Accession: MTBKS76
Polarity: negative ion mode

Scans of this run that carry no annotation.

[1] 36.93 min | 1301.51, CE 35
1079.37	6
1081.33	100

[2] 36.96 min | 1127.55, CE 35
946.37	7
958.37	9
1013.36	6
1022.26	7
1063.53	8
1065.57	6
1079.05	17
1081.23	67
1090.29	49
1091.36	18
1092.24	11
1105.41	100
1106.27	93
1107.45	36

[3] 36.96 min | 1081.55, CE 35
757.37	16
758.31	6
917.32	4
919.31	100
920.34	36

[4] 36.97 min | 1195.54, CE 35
901.51	24
1032.48	43
1033.45	44
1063.03	19
1065.40	20
1080.76	20
1081.46	100
1082.37	45
1125.53	34
1136.41	24
1147.18	76
1148.28	46
1149.33	85
1155.44	23

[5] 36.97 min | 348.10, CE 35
206.95	94
208.06	5
278.80	7
290.90	39
303.98	100
304.95	9

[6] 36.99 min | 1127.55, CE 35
958.16	19
963.27	11
964.30	17
1025.71	10
1061.81	10
1063.63	17
1080.62	24
1081.42	81
1090.44	16
1092.22	15
1105.37	100
1106.46	70
1107.41	27
1108.40	11

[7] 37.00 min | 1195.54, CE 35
1000.32	22
1032.30	23
1033.45	24
1062.37	23
1081.48	83
1082.40	69
1083.91	25
1105.23	22
1109.02	20
1119.65	24
1127.41	24
1147.27	98
1148.29	100
1149.25	86

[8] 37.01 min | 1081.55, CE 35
757.36	17
758.35	5
919.36	100
920.35	42

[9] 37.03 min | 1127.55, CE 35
833.26	9
928.94	18
958.18	10
963.30	16
1035.82	10
1079.18	23
1080.47	18
1081.46	54
1082.77	11
1083.68	11
1090.20	22
1105.41	100
1106.41	43
1107.47	27

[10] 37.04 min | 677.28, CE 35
520.12	19
585.09	13
586.10	4
599.19	13
617.09	92
618.16	30
627.16	12
628.24	5
643.12	41
644.06	19
645.16	100
646.13	33
659.09	49
660.26	20

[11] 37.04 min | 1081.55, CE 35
757.33	15
758.40	6
919.36	100
920.32	36

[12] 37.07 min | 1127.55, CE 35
906.13	13
965.04	12
970.69	16
1064.29	14
1079.27	24
1080.29	31
1081.19	100
1082.04	17
1090.40	19
1105.42	95
1106.45	63
1107.43	26
1108.23	19
1109.46	21

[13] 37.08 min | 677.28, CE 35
520.09	20
521.17	7
585.16	11
599.14	12
617.13	100
618.17	32
627.15	14
628.20	6
643.11	43
644.39	28
645.19	92
646.24	39
659.07	55
660.14	18

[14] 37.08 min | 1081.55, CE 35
757.38	18
758.43	6
919.33	100
920.31	37

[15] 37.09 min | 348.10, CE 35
207.00	89
208.04	3
278.89	6
290.87	36
304.03	100
305.02	6

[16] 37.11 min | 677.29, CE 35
520.09	22
585.17	12
586.25	6
599.22	8
617.16	100
618.14	33
627.20	16
628.31	7
643.13	37
644.16	12
645.16	96
646.19	38
659.10	52
660.10	17

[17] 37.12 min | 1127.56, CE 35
885.02	14
965.68	12
967.30	8
1011.07	10
1035.61	9
1079.27	11
1080.44	20
1081.35	39
1082.41	14
1090.40	17
1105.37	100
1106.37	50
1107.47	19
1108.44	12

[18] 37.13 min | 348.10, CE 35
206.97	95
208.00	5
278.86	6
290.86	38
304.02	100
305.08	8

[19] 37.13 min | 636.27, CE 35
301.17	15
460.85	16
463.11	64
464.16	41
473.63	11
474.40	11
500.48	13
503.51	11
569.00	14
588.79	31
590.02	40
591.04	30
592.29	100
593.14	26

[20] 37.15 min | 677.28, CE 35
520.05	22
521.12	6
585.08	12
599.16	8
617.14	90
618.25	31
627.17	15
628.20	6
643.17	30
644.17	13
645.16	100
646.21	34
659.12	51
660.15	15

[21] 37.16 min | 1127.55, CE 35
963.30	19
994.57	12
1003.45	16
1057.31	23
1059.82	11
1079.22	22
1080.24	41
1081.28	100
1090.36	36
1104.26	15
1105.34	41
1106.49	52
1107.37	32
1108.14	19

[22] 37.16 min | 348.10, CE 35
207.02	90
208.12	3
278.86	7
290.93	34
304.04	100
305.13	5

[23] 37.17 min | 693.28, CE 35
335.06	8
355.07	8
524.16	9
536.09	100
537.06	18
599.33	7
601.23	7
631.09	6
633.14	39
634.13	14
661.20	11
662.17	5
675.12	20
676.19	5

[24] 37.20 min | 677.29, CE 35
520.12	23
585.15	13
586.25	6
599.19	10
617.11	100
618.12	29
627.17	14
628.29	5
643.06	34
644.29	18
645.14	93
646.14	36
659.09	51
660.11	16

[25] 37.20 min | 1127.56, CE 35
903.95	18
907.29	16
965.01	19
997.19	20
1007.18	24
1035.20	16
1046.14	20
1079.84	28
1081.26	100
1082.11	31
1104.58	19
1105.40	57
1106.32	18
1108.43	16

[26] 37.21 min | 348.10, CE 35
207.01	100
208.14	4
278.95	7
290.98	36
304.04	99
305.12	5

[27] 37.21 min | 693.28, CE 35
335.09	8
355.11	11
504.09	6
524.22	8
536.03	100
537.16	21
599.28	9
601.13	5
631.05	6
633.11	39
634.21	13
661.02	14
675.13	19
676.20	6

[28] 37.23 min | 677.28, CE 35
520.04	22
521.03	6
585.06	12
599.14	9
617.16	94
618.23	30
627.14	16
628.17	6
643.15	41
644.16	16
645.17	100
646.25	42
659.10	55
660.21	15

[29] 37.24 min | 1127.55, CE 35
1035.11	17
1051.42	19
1057.40	12
1066.50	14
1080.20	23
1081.06	45
1081.73	73
1082.75	15
1090.09	15
1091.28	16
1105.34	100
1106.63	19
1107.41	12
1108.65	15

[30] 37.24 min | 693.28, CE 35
335.12	10
355.03	6
504.09	4
524.11	7
536.09	100
537.05	15
599.37	8
600.89	11
631.05	6
633.12	37
634.13	9
661.16	15
675.08	19
676.26	5
